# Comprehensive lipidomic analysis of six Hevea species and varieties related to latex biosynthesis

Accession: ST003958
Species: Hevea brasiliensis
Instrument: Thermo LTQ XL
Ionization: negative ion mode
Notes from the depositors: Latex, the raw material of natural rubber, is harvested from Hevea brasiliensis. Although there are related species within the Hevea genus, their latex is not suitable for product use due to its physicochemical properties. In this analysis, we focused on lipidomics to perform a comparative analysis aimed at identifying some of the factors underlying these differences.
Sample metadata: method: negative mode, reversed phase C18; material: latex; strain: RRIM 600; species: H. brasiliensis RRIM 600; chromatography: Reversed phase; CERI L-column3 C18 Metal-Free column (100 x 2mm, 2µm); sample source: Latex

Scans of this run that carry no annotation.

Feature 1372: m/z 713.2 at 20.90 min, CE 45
strong (>30%): 106.1 110.5 111.3 122.6 189.9 195.2 229.7 289.7 291.7 360.9 413.4 648.7 701.4 713.2

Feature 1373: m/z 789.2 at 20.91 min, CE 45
strong (>30%): 789.2
medium (5-30%): 100.8 139.4 150.5 158.5 169.6 174.1 174.4 174.6 205.6 281.6 355.6

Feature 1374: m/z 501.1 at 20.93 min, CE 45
strong (>30%): 129.7 501.1
medium (5-30%): 125.7 128.4 151.1 159.7 170.3 175.1 194.6 196.7 227.0 272.7 288.2 434.7

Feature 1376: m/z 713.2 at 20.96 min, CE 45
strong (>30%): 669.2 713.2
medium (5-30%): 117.0 127.6 129.1 312.4 359.4 413.6 453.3 522.9 531.8 628.1 633.7 670.2

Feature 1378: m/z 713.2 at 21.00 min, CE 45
strong (>30%): 713.2
medium (5-30%): 139.9 158.7 163.4 169.1 262.1 329.9 342.4 366.3 391.2 473.8 503.8 665.0 669.2

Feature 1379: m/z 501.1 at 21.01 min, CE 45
strong (>30%): 501.1
medium (5-30%): 122.1 141.0 147.5 148.9 152.8 154.5 236.0 272.3 284.8 358.7 409.9 418.5 440.4

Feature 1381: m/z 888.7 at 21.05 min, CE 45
strong (>30%): 121.5 126.3 132.3 147.5 190.1 252.8 262.2 315.0 332.2 340.8 404.9 498.5 506.3 804.8

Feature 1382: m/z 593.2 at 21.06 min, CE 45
strong (>30%): 116.4 125.5 126.9 133.1 178.1 189.8 272.9 292.7 323.3 329.1 593.2

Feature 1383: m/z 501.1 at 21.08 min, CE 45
strong (>30%): 501.1
medium (5-30%): 103.0 107.9 113.5 118.1 138.7 144.1 178.3 180.6 207.0 250.6 267.2 275.0 393.4

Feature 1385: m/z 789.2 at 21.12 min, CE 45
strong (>30%): 789.2
medium (5-30%): 108.2 112.7 117.7 118.5 130.8 131.7 148.8 157.4 180.0 189.4 260.8 538.5 576.2

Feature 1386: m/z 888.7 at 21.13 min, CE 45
strong (>30%): 109.2 111.3 129.2 147.7 154.4 197.6 233.6 367.6 415.9 487.2 554.3 635.1 750.9 778.0

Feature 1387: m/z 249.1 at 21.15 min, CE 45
strong (>30%): 100.9 101.6 104.1 150.0 151.3 173.8 179.5 194.6 203.0 249.1

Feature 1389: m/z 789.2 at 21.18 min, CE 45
strong (>30%): 789.2
medium (5-30%): 100.7 114.2 141.1 152.6 169.8 195.7 224.2 225.9 405.6 557.0 583.4 588.4 622.4

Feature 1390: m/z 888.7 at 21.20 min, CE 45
strong (>30%): 111.7 135.8 140.0 146.0 147.1 160.2 168.9 202.1 292.6 443.4 470.0 658.7

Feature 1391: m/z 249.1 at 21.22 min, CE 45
strong (>30%): 101.3 106.3 108.8 166.0 166.4 167.0 188.9 230.5 241.3 249.1

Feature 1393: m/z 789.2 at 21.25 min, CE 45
strong (>30%): 789.2
medium (5-30%): 108.4 121.3 123.2 146.2 155.3 182.6 208.6 233.7 238.2 242.0 360.3 446.6 476.3

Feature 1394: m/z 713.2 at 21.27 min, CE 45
strong (>30%): 669.2 713.2
medium (5-30%): 101.2 110.2 113.2 121.1 146.0 153.6 298.1 307.4 320.5 359.4 443.6 460.1

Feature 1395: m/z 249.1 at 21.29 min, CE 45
strong (>30%): 104.8 122.3 125.7 125.9 164.7 174.1 193.9 223.7 233.4

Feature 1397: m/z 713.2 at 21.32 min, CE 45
strong (>30%): 104.0 104.1 138.5 145.4 154.6 215.8 254.5 259.1 284.6 356.7 669.2 713.2
medium (5-30%): 166.8 170.1

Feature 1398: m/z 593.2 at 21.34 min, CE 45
strong (>30%): 110.7 134.0 155.2 171.9 221.0 229.6 243.5 290.7 298.8 325.9 350.2 425.0 440.9 593.2

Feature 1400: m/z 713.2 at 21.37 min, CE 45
strong (>30%): 669.2 713.2
medium (5-30%): 110.3 133.1 166.5 187.9 215.3 240.2 274.8 308.3 310.2 364.2 434.0 499.3

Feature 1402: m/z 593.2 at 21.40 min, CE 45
strong (>30%): 366.6 593.2
medium (5-30%): 124.7 162.4 179.9 185.9 190.9 196.7 219.5 229.2 234.9 284.9 413.3 466.7

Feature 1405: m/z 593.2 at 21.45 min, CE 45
strong (>30%): 143.4 167.5 196.9 227.1 288.7 480.2 484.1 593.2

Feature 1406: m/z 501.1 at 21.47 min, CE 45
strong (>30%): 501.1
medium (5-30%): 112.4 125.9 164.3 217.9 283.6 378.9 408.7 431.1

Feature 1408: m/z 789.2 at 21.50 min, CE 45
strong (>30%): 789.2
medium (5-30%): 104.8 125.0 168.8 175.5 183.8 200.7 229.3 243.5 285.6 308.7 348.0 410.2 698.3

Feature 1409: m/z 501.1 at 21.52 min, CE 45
strong (>30%): 193.5 291.6 341.3 501.1
medium (5-30%): 109.3 111.3 147.4 176.9 190.9 218.2 218.5 231.9 310.6 353.3

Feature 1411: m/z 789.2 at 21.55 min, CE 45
strong (>30%): 789.2
medium (5-30%): 103.4 107.9 116.3 195.4 197.1 214.0 265.3 279.7 316.6 319.8 354.0 425.0 435.6

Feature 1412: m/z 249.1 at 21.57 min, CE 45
strong (>30%): 117.3 122.2 125.6 127.3 128.4 130.2 130.4 151.8 203.8

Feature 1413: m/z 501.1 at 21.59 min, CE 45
strong (>30%): 501.1
medium (5-30%): 103.9 113.2 114.1 121.6 126.0 129.9 140.0 150.0 172.7 214.2 267.3 284.1 422.6

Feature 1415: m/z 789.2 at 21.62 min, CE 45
strong (>30%): 789.2
medium (5-30%): 100.5 104.8 108.9 113.1 155.1 157.2 167.5 172.3 271.8 274.6 417.2 529.7 784.6

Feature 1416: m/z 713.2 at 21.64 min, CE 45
strong (>30%): 101.1 669.2 713.2
medium (5-30%): 115.0 162.9 201.8 212.8 234.6 241.1 254.6 342.9 346.9 511.7

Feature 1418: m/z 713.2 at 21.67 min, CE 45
strong (>30%): 669.2 713.2
medium (5-30%): 101.9 184.4 214.7 280.0 320.5 322.4 383.0 383.5 415.8 439.5 522.0

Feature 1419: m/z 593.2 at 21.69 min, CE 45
strong (>30%): 125.2 136.5 143.2 209.3 234.0 292.3 311.5 315.1 406.2 593.2
medium (5-30%): 113.4 230.0 247.6 272.4

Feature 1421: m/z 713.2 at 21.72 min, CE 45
strong (>30%): 669.2 713.2
medium (5-30%): 105.4 109.1 130.2 146.6 148.2 148.3 164.3 217.4 331.0 448.6 526.2 583.3

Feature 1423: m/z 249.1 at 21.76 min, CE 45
strong (>30%): 108.5 139.3 155.8 165.0 175.3 207.4 242.1

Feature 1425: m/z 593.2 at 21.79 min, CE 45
strong (>30%): 100.6 107.8 107.9 108.3 112.5 134.2 144.1 170.2 186.5 190.2 327.2 394.2 494.6 593.2

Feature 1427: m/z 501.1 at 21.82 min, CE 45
strong (>30%): 134.8 344.2 501.1
medium (5-30%): 110.9 119.5 128.6 148.4 179.6 187.9 207.7 215.2 268.0 427.7 481.5

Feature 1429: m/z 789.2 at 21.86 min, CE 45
strong (>30%): 789.2
medium (5-30%): 131.3 199.8 214.7 223.1 224.5 233.6 249.1 251.7 296.4 299.9 307.4 364.2 567.4

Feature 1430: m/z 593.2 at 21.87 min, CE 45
strong (>30%): 593.2
medium (5-30%): 133.3 153.7 165.5 211.3 218.1 244.3 252.4 266.4 273.0 344.1 388.7 498.6

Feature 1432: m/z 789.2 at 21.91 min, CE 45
strong (>30%): 789.2
medium (5-30%): 110.5 117.2 124.0 138.6 192.3 225.7 225.8 253.1 265.7 276.1 292.3 377.6 524.4

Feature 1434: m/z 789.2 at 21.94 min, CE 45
strong (>30%): 789.2
medium (5-30%): 104.0 104.2 106.9 110.9 116.4 128.8 141.1 182.0 188.9 192.7 257.0 387.6

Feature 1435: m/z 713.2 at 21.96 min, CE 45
strong (>30%): 669.2 713.2
medium (5-30%): 102.3 129.6 139.6 144.9 150.9 190.4 276.0 369.8 424.3 450.4 453.3 626.7

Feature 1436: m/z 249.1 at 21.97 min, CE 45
strong (>30%): 129.3 147.5 157.2 157.6 173.3 189.7 224.2 244.1 244.1

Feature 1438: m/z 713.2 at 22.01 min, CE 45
strong (>30%): 669.2 713.2
medium (5-30%): 104.6 109.3 122.0 130.8 133.1 137.4 186.5 263.7 263.8 438.5 549.6 571.1

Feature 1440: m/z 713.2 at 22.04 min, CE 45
strong (>30%): 170.9 637.6 669.2 713.2
medium (5-30%): 112.0 168.0 172.8 194.9 202.2 221.7 277.2 322.3 441.7 641.8

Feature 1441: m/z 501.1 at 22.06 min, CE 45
strong (>30%): 103.3 279.6 501.1
medium (5-30%): 119.1 120.9 144.5 145.1 152.5 184.5 213.8 226.8 396.5 420.3 445.1

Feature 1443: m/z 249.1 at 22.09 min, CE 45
strong (>30%): 102.5 104.4 113.9 117.7 118.6 119.2 141.4 151.0 156.8 170.9 171.1 190.6 226.1

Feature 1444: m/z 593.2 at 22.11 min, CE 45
strong (>30%): 593.2
medium (5-30%): 106.1 115.8 120.2 122.6 146.0 160.3 176.1 221.3 256.8 321.2 345.6 521.5 549.1

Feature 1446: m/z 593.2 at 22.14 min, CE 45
strong (>30%): 107.8 108.9 112.1 138.8 163.0 187.4 235.1 241.2 266.0 281.9 405.7 456.2 487.1 593.2

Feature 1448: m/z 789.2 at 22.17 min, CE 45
strong (>30%): 789.2
medium (5-30%): 106.9 111.1 122.3 138.6 139.7 141.6 163.1 173.8 176.7 182.5

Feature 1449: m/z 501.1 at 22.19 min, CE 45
strong (>30%): 501.1
medium (5-30%): 102.8 111.4 115.0 120.2 124.5 131.0 140.2 147.4 188.6 228.9 305.4 353.9 438.4

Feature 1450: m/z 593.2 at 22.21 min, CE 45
strong (>30%): 593.2
medium (5-30%): 125.5 210.4 213.8 234.5 236.9 268.3 284.1 333.1 335.1 381.3 391.4 434.6 489.3

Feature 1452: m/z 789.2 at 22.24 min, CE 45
strong (>30%): 789.2
medium (5-30%): 116.1 118.0 166.0 183.4 197.9 199.3 250.3 400.0 427.8 493.0 593.6 722.5 781.1

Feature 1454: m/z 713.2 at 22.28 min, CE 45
strong (>30%): 192.3 515.1 669.2 713.2
medium (5-30%): 100.4 117.2 123.5 166.7 184.5 192.9 213.9 232.4 250.4 497.0

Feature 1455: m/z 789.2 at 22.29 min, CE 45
strong (>30%): 789.2
medium (5-30%): 106.9 119.2 166.1 176.1 178.8 186.0 231.1 239.1 304.2 511.1 541.9 626.2 662.6

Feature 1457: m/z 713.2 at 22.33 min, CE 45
strong (>30%): 669.2 713.2
medium (5-30%): 124.5 132.2 196.2 266.6 324.4 355.0 355.9 615.6 642.0

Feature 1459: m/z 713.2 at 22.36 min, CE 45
strong (>30%): 465.0 514.0 650.6 703.8 713.2
medium (5-30%): 106.1 113.8 124.3 134.3 139.6 168.2 175.2 179.7 579.1

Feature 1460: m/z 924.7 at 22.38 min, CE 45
strong (>30%): 106.7 134.6 156.0 187.9 208.1 268.0 296.9 323.6 354.0 382.6 397.6 579.6 619.3 859.6

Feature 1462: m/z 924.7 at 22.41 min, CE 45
strong (>30%): 119.9 122.0 123.9 188.8 200.0 201.6 251.7 270.9 309.7 415.6 481.1 584.2 585.3 777.2

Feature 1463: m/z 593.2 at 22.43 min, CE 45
strong (>30%): 593.2
medium (5-30%): 113.7 122.2 124.2 128.9 133.9 159.7 164.9 167.4 197.0 201.5 225.0 271.1 314.2

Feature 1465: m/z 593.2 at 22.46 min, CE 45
strong (>30%): 103.3 105.6 114.3 117.7 118.1 120.3 184.1 203.5 204.9 222.3 362.7 431.7 470.5 593.2

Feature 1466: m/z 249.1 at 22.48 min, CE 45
strong (>30%): 119.9 121.9 124.6 128.1 143.3 158.2 166.1 174.3 236.9

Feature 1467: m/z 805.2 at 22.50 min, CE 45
strong (>30%): 110.1 113.3 142.4 153.8 201.2 209.4 258.0 302.9 438.9 489.2 499.2 622.5 732.7 805.2

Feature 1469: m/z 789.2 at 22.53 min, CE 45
strong (>30%): 789.2
medium (5-30%): 130.6 134.8 168.6 171.5 192.9 234.1 285.6 293.4 469.5 531.7 574.0 582.0 662.3

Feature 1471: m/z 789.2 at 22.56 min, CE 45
strong (>30%): 789.2
medium (5-30%): 103.4 170.1 184.8 203.4 205.7 214.9 311.7 383.9 406.8 531.2 653.9 693.1 776.1

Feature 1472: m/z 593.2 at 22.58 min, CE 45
strong (>30%): 593.2
medium (5-30%): 123.4 131.3 138.4 141.0 144.4 150.2 173.5 229.2 232.6 257.6 285.0 328.4 399.3

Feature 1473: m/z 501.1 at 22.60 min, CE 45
strong (>30%): 200.7 501.1
medium (5-30%): 102.3 116.3 139.0 163.9 288.2 321.0 410.0

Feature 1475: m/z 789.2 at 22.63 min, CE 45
strong (>30%): 789.2
medium (5-30%): 145.0 293.2 308.5 317.5 410.3 507.3 526.7 546.1 639.0

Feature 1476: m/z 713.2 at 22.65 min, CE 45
strong (>30%): 669.2 713.2
medium (5-30%): 101.4 103.6 121.7 133.7 135.5 154.7 186.1 196.0 236.0 264.1 411.9 415.8

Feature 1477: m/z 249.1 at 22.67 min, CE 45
strong (>30%): 131.4 133.3 156.0 157.7 162.2 167.5

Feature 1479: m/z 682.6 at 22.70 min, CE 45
strong (>30%): 682.6
medium (5-30%): 104.6 113.0 121.9 123.7 130.0 146.4 223.0 258.4 294.7 309.5 475.9 542.1 634.3

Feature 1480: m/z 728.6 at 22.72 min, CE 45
strong (>30%): 127.2 287.9 298.0 326.4 460.6 682.6
medium (5-30%): 118.9 122.3 125.3 192.4 212.7 217.6 259.4 335.6

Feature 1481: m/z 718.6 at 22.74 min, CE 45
strong (>30%): 100.6 104.6 118.2 138.6 151.6 151.8 153.6 223.5 225.8 378.7 442.8 499.5 639.6 718.6

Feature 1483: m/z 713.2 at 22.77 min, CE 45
strong (>30%): 669.2 713.2
medium (5-30%): 105.3 114.2 125.9 129.6 140.3 162.2 186.8 340.6 359.7 384.1 478.0 704.0

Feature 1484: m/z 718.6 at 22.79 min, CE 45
strong (>30%): 103.7 110.0 119.8 126.1 127.6 127.6 185.5 220.9 239.2 263.7 280.7 517.1 568.5 718.6

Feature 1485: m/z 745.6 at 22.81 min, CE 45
strong (>30%): 104.8 108.8 164.3 170.9 186.1 220.6 253.9 262.4 286.0 295.8 434.3

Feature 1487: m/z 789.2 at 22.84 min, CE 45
strong (>30%): 789.2
medium (5-30%): 108.1 126.4 177.1 188.2 189.5 242.5 322.4 436.1 609.9 628.5 654.8 670.5 698.1

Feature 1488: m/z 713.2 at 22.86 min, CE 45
strong (>30%): 669.2 713.2
medium (5-30%): 129.0 137.2 139.4 159.5 172.7 202.7 207.8 270.5 271.0 367.4 420.3 551.9

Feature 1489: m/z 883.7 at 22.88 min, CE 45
strong (>30%): 163.4 168.9 244.3 303.1 378.8 430.7 881.2 883.7

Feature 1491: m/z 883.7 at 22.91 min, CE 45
strong (>30%): 106.3 107.5 112.4 138.9 172.0 234.3 261.1 277.4 343.3 352.7 404.4 480.4 488.0 883.7

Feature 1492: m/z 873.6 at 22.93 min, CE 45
strong (>30%): 102.8 114.9 130.2 140.4 258.5 274.4 277.3 355.2 362.6 405.1 537.9 545.6 594.9 873.6

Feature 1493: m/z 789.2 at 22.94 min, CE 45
strong (>30%): 789.2
medium (5-30%): 126.0 177.4 187.6 187.7 240.2 241.9 244.5 251.4 339.2 409.5 499.2 543.9 627.3

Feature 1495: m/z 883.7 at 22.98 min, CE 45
strong (>30%): 149.6 298.6 452.8 494.5 529.5 883.7
medium (5-30%): 112.0 120.3 124.4 145.6 268.8 740.9 806.5 834.9

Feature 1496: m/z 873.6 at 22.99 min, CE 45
strong (>30%): 101.5 117.1 128.3 140.2 141.2 148.6 180.5 255.0 284.7 323.5 511.0 778.3 820.1 873.6

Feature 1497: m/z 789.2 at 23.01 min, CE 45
strong (>30%): 789.2
medium (5-30%): 101.8 107.6 133.7 159.7 173.7 182.9 402.0 407.8 472.7 541.1 573.9 613.0 750.6

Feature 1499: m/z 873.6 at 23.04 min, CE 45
strong (>30%): 105.9 108.3 130.8 133.9 146.0 148.2 162.7 174.9 246.7 313.4 372.8 459.1 727.7 813.2

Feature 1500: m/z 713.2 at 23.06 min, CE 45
strong (>30%): 713.2
medium (5-30%): 160.9 162.7 200.0 213.2 217.9 243.1 320.7 345.0 405.4 473.3 505.7 549.7 562.8

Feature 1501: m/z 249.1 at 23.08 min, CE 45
strong (>30%): 108.6 114.5 119.7 120.4 158.4 160.8 203.2 208.3 226.3 238.0

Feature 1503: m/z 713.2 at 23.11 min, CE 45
strong (>30%): 103.0 153.6 159.2 302.7 490.8 669.2 713.2
medium (5-30%): 116.4 146.5 160.6 179.0 337.8 390.9 412.7

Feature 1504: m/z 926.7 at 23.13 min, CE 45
strong (>30%): 119.4 126.3 127.3 136.7 139.2 183.3 204.9 217.9 241.1 331.3 352.5 357.0 367.4 442.6

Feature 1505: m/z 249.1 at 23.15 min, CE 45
strong (>30%): 114.8 118.8 122.0 124.8 131.7 133.1 205.0 212.4
